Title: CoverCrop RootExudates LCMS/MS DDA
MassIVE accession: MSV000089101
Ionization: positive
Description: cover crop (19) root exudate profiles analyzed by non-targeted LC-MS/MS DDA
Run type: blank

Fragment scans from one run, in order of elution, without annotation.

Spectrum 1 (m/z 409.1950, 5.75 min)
mz,intensity
337.1655,100
409.1994,97
237.1096,66
277.1398,48
112.1116,44
295.1489,44
333.1760,44
351.2184,43
321.1682,37
337.1530,31
328.1554,30
351.1757,29
195.1011,28
391.1956,28
221.1227,23
181.0878,23
291.1529,21
347.2146,21
177.0845,20
311.1311,19
352.1984,19
293.1522,19
179.0653,19
207.0625,19
279.1222,19
193.0876,18
219.0988,18
127.0367,17
253.0999,16
183.0600,16
101.0603,16
277.1533,16
173.0643,16
251.1238,15
97.0616,15
114.0909,14

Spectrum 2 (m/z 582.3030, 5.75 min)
mz,intensity
582.3215,100
582.4009,1
582.3729,1

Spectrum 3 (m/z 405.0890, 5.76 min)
mz,intensity
265.1088,100
207.0660,50
266.1141,21
149.0283,8
347.1548,7
189.0530,6
233.0790,6
123.0786,6
365.1864,5
387.1795,5
237.0519,5
348.1974,4
112.1181,4
306.2460,4
175.1137,4
232.1414,4
93.0673,4
119.0836,4
323.2350,4
245.1164,4
347.1644,4
207.1530,4
219.0996,3
268.0955,3
247.1246,3
208.0652,3
191.0703,3
196.1599,3
197.0856,3
208.0740,3
135.0814,3
340.7136,3
233.1454,3
97.0723,3
214.0752,3
235.0955,3

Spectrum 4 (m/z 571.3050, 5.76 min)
mz,intensity
571.3126,100
133.0909,6
181.0893,6
439.2379,5
297.1424,5
89.0586,5
144.0735,5
323.1466,5
207.0677,5
269.1435,5
281.1090,4
295.1538,4
255.1158,4
512.2988,4
224.0965,4
553.2973,4
89.0640,4
221.0525,3
195.1052,3
511.2881,3
371.1578,3
454.1857,3
112.1131,3
279.1304,3
265.1093,3
484.2889,3
223.0880,3
363.2208,3
423.2784,3
483.2634,3
501.8670,3
507.2268,3
511.3114,3
424.1595,3
485.2930,3
566.4116,3

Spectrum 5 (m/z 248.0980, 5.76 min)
mz,intensity
149.0236,100
166.0506,45
121.0293,12
123.0447,12
105.0345,10
79.0548,8
150.0322,2

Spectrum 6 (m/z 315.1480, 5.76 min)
mz,intensity
270.2449,100
233.1294,85
297.1993,76
134.0625,73
271.2112,72
234.1897,71
93.0701,67
207.1026,67
241.0769,66
189.1428,64
275.1251,63
215.0338,58
234.0290,58
134.0312,53
177.0740,52
119.0846,49
151.0613,48
307.1002,47
233.1184,47
218.0675,46
120.0492,45
149.0972,44
313.0667,42
166.0547,41
192.1528,41
196.0621,41
255.1609,41
97.0309,40
173.1373,40
215.1112,40
175.0814,39
224.1513,38
183.1019,37
91.0508,35
160.0977,35
216.1193,35

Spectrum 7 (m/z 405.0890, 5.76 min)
mz,intensity
265.1073,100
207.0682,62
149.0249,22
266.1140,17
112.1117,16
364.1750,10
261.1132,9
365.1946,9
189.0548,8
387.1820,7
234.0833,6
305.1373,6
325.1935,6
113.0644,6
387.2071,6
114.0951,5
289.1605,5
365.1329,5
159.1228,5
208.0623,5
224.1594,5
263.0606,5
341.1319,5
277.1388,5
361.1938,5
173.1391,5
370.2899,5
235.1276,4
303.1538,4
343.1897,4
207.0898,4
347.1962,4
348.1544,4
159.1133,4
191.0709,4
347.1537,4

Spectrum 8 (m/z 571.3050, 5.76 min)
mz,intensity
439.2316,100
133.0868,95
267.1212,81
511.2801,59
147.0924,53
149.0950,37
553.2205,36
137.0629,33
172.1454,33
195.0770,33
325.1524,33
391.2611,31
396.1334,31
164.1046,30
226.1717,30
383.1982,30
269.0978,29
179.1096,28
121.1007,27
329.1490,27
403.1562,27
428.3873,27
248.1310,26
314.1326,26
481.2816,26
512.2974,25
431.1956,25
443.2371,25
144.0719,24
297.1743,24
483.2643,23
286.1091,23
181.0774,23
301.1546,23
371.1794,23
84.0821,22

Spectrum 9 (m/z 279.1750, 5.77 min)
mz,intensity
162.0914,100
201.0459,99
261.1981,65
243.1870,37
161.1080,20
136.1119,16
146.0963,11
134.0973,9
164.1107,9
202.0528,8
179.1195,7
262.1989,7
163.0961,6
173.0537,6
226.1626,5
244.1864,5
197.1312,5
98.1050,3
137.1178,3
152.1040,3
233.2087,2
98.0966,2

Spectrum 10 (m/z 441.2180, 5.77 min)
mz,intensity
309.1686,100
207.0972,58
381.2253,57
195.0992,51
251.1299,47
255.1190,42
368.2309,34
237.1492,33
353.1953,32
181.0834,27
123.0422,26
383.1902,25
155.0690,24
253.1384,23
139.0799,22
183.0650,21
381.1990,19
155.1276,18
237.1072,18
112.1105,17
305.1858,16
181.0764,15
225.0874,15
295.1561,15
311.1850,15
403.4662,15
255.1306,15
137.0592,14
197.1757,14
323.1481,14
221.1201,14
98.0694,14
197.0804,14
423.2453,14
234.1614,14
423.1492,14

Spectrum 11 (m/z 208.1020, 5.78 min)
mz,intensity
108.0451,100
84.9600,88
80.0494,30
84.9686,12
150.0289,10
122.0316,9
109.0494,9
121.0282,8
80.0549,7
105.0743,5
83.0875,4
91.0536,3
122.0375,3
94.0686,3
119.0828,3
126.0587,3
123.0857,3
55.0544,3
126.0504,3
107.0880,3
93.0675,3
110.0800,2
123.0420,2
123.0784,2
117.0709,2
179.0880,2
193.0956,2

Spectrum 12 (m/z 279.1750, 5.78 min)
mz,intensity
201.0472,100
162.0919,93
261.1981,63
243.1868,32
202.0506,17
136.1151,13
161.1073,12
134.0956,8
146.0990,6
262.1969,6
244.1868,6
262.2090,5
197.1317,5
163.0958,5
226.1572,4
179.1171,4
173.0515,4
244.1743,4
152.1110,3
179.1258,3
148.1125,2
201.0683,2
134.1050,2
83.0888,2
161.1183,2

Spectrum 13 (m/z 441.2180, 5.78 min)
mz,intensity
309.1662,100
253.1461,74
255.1192,64
195.1017,54
381.2379,50
255.1313,46
181.0919,44
313.1698,43
353.1961,43
123.0441,42
181.0824,40
295.1472,31
309.1396,31
251.1175,30
207.1069,28
237.1139,26
193.0907,25
265.1328,24
112.1157,24
197.0838,22
251.1291,21
423.2318,20
387.1949,20
196.1715,19
424.2397,19
114.0902,19
354.2062,19
263.1655,19
146.1070,18
251.0915,18
400.1270,18
353.1761,18
381.2168,18
223.0958,17
323.1511,17
323.1875,17

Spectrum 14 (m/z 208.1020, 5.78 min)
mz,intensity
84.9610,100
108.0445,66
80.0517,15
150.0334,10
122.0356,8
91.0543,6
122.0289,5
151.0295,4
107.0832,4
127.0080,4
105.0749,4
179.0910,3
121.0264,3
149.0210,3
120.9609,3
121.0633,3
105.0659,3
149.0293,3
121.1063,2
194.0855,2
109.0462,2
109.0731,2
77.0370,2
78.9895,2
116.0630,2

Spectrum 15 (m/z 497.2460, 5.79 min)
mz,intensity
195.1033,100
437.2526,90
229.0457,79
114.0902,70
365.1937,67
114.0966,66
325.1584,64
375.0439,52
365.1619,47
249.1126,45
149.0258,45
295.1893,45
263.1464,42
409.2046,41
268.2192,41
409.2244,39
207.0662,39
293.1133,38
325.1836,36
378.3183,36
251.0936,35
367.2151,35
423.2413,33
283.1230,32
177.0585,32
390.2234,32
252.1682,31
261.1142,31
397.2092,31
210.1511,31
437.2743,31
181.0799,30
368.2997,30
123.0409,29
269.1453,29
438.2582,29

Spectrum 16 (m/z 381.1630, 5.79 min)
mz,intensity
321.1739,100
363.1833,76
363.2206,65
209.0783,40
249.1271,38
249.1105,36
321.1549,32
95.0574,31
233.1542,30
319.1840,29
319.2265,29
307.1606,29
112.1129,29
149.0227,28
303.1530,27
281.0905,25
223.0991,25
211.0972,21
195.0991,21
251.1269,20
322.1661,20
99.0873,19
123.0411,19
139.0770,19
165.0979,19
193.0866,19
111.0854,18
147.0804,17
214.0576,17
323.1566,17
262.1769,16
194.1234,16
137.0627,15
276.1265,15
139.0048,15
167.0734,15

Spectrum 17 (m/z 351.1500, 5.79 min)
mz,intensity
293.1339,100
112.1137,48
123.0815,39
305.1755,33
277.1796,25
123.0425,23
293.1748,20
237.1088,19
291.1229,18
295.1523,17
109.0696,16
117.0695,16
293.1548,14
203.1371,13
206.1238,13
93.0741,12
333.2076,12
205.0860,12
249.1387,12
149.1328,11
265.1122,11
252.1977,11
334.2203,11
241.1508,11
100.1203,11
96.0834,11
109.1003,11
178.1655,10
294.1367,10
121.0639,10
189.0361,10
275.1288,10
263.1772,9
99.0484,9
263.1945,9
277.1256,9

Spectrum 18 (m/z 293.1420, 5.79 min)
mz,intensity
235.1299,100
235.1395,56
236.1404,13
97.0704,12
93.0747,12
168.0921,10
233.1179,10
236.1315,9
203.1674,9
93.0682,9
155.1085,9
113.0604,8
219.1012,8
145.1006,8
207.0758,7
157.0997,7
123.0824,7
139.0736,7
149.0980,7
149.0642,7
107.0536,6
110.0587,6
155.0370,6
233.1636,6
293.1401,6
217.1518,6
109.0643,6
125.0981,6
173.1335,6
121.0999,5
134.0743,5
105.0314,5
245.1436,5
79.0529,5
122.9947,5
131.0606,5

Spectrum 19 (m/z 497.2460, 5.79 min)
mz,intensity
497.2422,100
325.1712,47
331.0780,46
215.1271,44
409.2152,43
100.1174,35
267.1232,35
365.2069,35
210.1481,35
212.1756,32
409.2637,27
365.1920,27
325.1561,24
237.1056,23
251.0869,23
249.1096,22
229.0481,21
437.2352,20
114.0945,20
112.1186,20
207.0677,20
155.1042,18
112.1120,18
353.2963,18
151.0739,17
237.1499,17
383.2011,17
351.1886,17
240.2091,16
207.1000,16
295.1878,15
149.0336,15
327.1258,15
252.1067,14
265.1428,14
353.2856,14

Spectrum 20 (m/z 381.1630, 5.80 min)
mz,intensity
321.1685,100
112.1115,29
323.1560,28
249.1054,25
363.2098,22
265.1037,22
149.0293,21
293.2144,20
181.0835,19
123.0787,19
251.0515,19
193.0793,19
211.0870,18
363.1772,18
123.0448,18
253.1434,16
293.1790,16
159.1228,16
197.0839,16
322.1675,15
195.0977,15
209.0707,13
97.0656,12
153.0909,12
345.1693,11
167.0682,11
300.1777,11
123.0383,11
124.0870,10
201.1202,10
207.0668,10
275.1451,10
187.1582,10
231.1459,10
207.1061,10
209.1183,10

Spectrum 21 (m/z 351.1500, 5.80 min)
mz,intensity
293.1403,100
112.1120,68
293.1641,37
121.1023,35
123.0858,31
212.1132,28
237.1164,21
247.1328,19
263.1625,18
295.1678,18
112.1195,17
235.0909,17
293.1793,16
161.0968,16
223.1021,16
293.1223,15
294.1418,15
238.1172,15
263.1501,14
95.0859,14
105.0712,14
107.0862,14
263.1415,14
179.0696,13
334.2831,13
292.1068,13
139.0708,13
181.0806,13
294.1745,13
140.0773,12
149.0971,12
262.1089,12
179.0361,11
316.2115,11
333.1655,11
91.0547,11

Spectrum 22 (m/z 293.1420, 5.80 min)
mz,intensity
235.1323,100
275.1656,11
157.0767,8
223.0962,6
203.1434,6
137.0656,5
91.0551,5
149.0961,5
107.0964,5
107.0883,4
83.0872,4
97.0681,4
155.0686,4
175.1125,4
125.0965,4
177.1434,4
154.1295,4
179.1288,4
149.0344,4
233.1093,4
162.1282,4
236.1392,4
123.0829,4
121.0682,3
177.1358,3
67.0559,3
95.0884,3
129.0392,3
185.0846,3
219.0956,3
272.1413,3
139.0795,3
161.1402,3
121.1043,3
231.0372,3
275.2060,3

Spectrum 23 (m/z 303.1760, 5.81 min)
mz,intensity
221.1290,100
139.0503,20
121.0404,10
222.1310,7
149.0245,5

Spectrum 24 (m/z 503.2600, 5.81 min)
mz,intensity
371.2049,100
253.1430,33
209.1221,31
295.1880,28
239.1217,22
195.0987,22
375.3095,15
139.0729,14
372.2148,14
295.1990,12
255.1330,11
197.1228,11
255.1633,11
313.1559,10
361.1743,10
443.2549,9
311.1815,9
491.3246,9
151.0685,8
443.3015,8
372.1953,8
329.1511,7
313.1673,7
371.2341,7
149.0205,7
416.2809,7
385.2220,7
296.1956,7
313.1972,7
312.1905,6
224.1334,6
445.2017,6
181.0818,6
312.0754,6
255.1242,6
123.0413,6

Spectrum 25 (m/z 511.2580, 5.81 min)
mz,intensity
365.1150,100
423.2417,68
423.2688,54
365.1301,48
451.2757,42
267.1168,39
209.0816,36
309.1588,36
339.1799,35
251.0944,34
325.1591,33
212.1755,32
261.1173,29
208.1350,28
321.0921,27
251.1242,25
263.1298,25
193.0522,25
114.0892,25
209.0675,24
394.1967,24
481.2353,24
430.3441,23
137.0581,23
351.0165,23
354.1880,23
367.1703,23
423.2210,22
295.1695,22
493.2736,22
267.1714,22
367.2129,22
252.0270,22
112.1211,21
237.0704,21
382.2421,21

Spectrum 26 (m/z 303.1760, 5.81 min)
mz,intensity
221.1289,100
139.0510,22
121.0402,11
222.1322,10
149.0231,4

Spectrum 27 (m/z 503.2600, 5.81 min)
mz,intensity
371.2010,100
371.2152,53
195.0992,41
311.1864,41
253.1442,35
181.0839,35
371.2461,24
239.1278,21
372.2094,21
209.1174,21
255.1182,19
295.1856,18
313.1675,16
443.2627,15
253.1535,12
197.1170,12
385.2542,11
137.0580,10
462.2315,9
253.1314,9
179.1018,9
355.1731,9
386.1118,9
345.1911,9
429.2840,8
457.1917,8
314.1766,8
331.2206,8
255.1510,8
333.1007,8
385.2148,8
123.0433,7
149.0693,7
151.0694,7
433.1675,7
485.3054,7

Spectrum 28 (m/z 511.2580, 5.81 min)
mz,intensity
365.1225,100
493.2817,21
423.2462,20
423.2735,17
393.2388,16
209.0782,15
467.3649,15
251.1260,14
267.1132,14
397.2241,13
207.0699,13
405.2677,13
112.1104,13
365.1971,12
449.3013,12
179.1082,12
494.3361,12
181.0825,12
345.1970,12
195.1028,12
367.2110,11
368.2153,11
123.0880,11
237.0797,11
339.1845,11
239.0929,11
265.1390,11
392.3389,11
451.2707,10
318.2086,10
253.1474,10
251.1568,10
389.2705,9
379.2564,9
310.1663,9
203.1003,9

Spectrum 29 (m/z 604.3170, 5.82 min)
mz,intensity
604.3339,100

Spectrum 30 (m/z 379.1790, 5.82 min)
mz,intensity
193.0849,100
379.1740,58
251.1285,44
361.1957,31
265.1162,18
251.1168,18
209.0811,14
291.1970,14
317.2158,13
291.1567,12
233.1134,12
235.1337,11
321.1759,11
343.1862,10
137.0962,9
319.1555,7
224.0955,7
112.1127,6
361.1591,6
233.0975,6
123.0817,6
113.0600,6
133.1008,6
221.1133,6
95.0561,6
172.0521,5
303.1573,5
191.1037,5
293.1344,5
235.0951,5
291.1722,5
109.0667,5
109.1079,5
198.1430,5
215.0896,5
239.0870,5
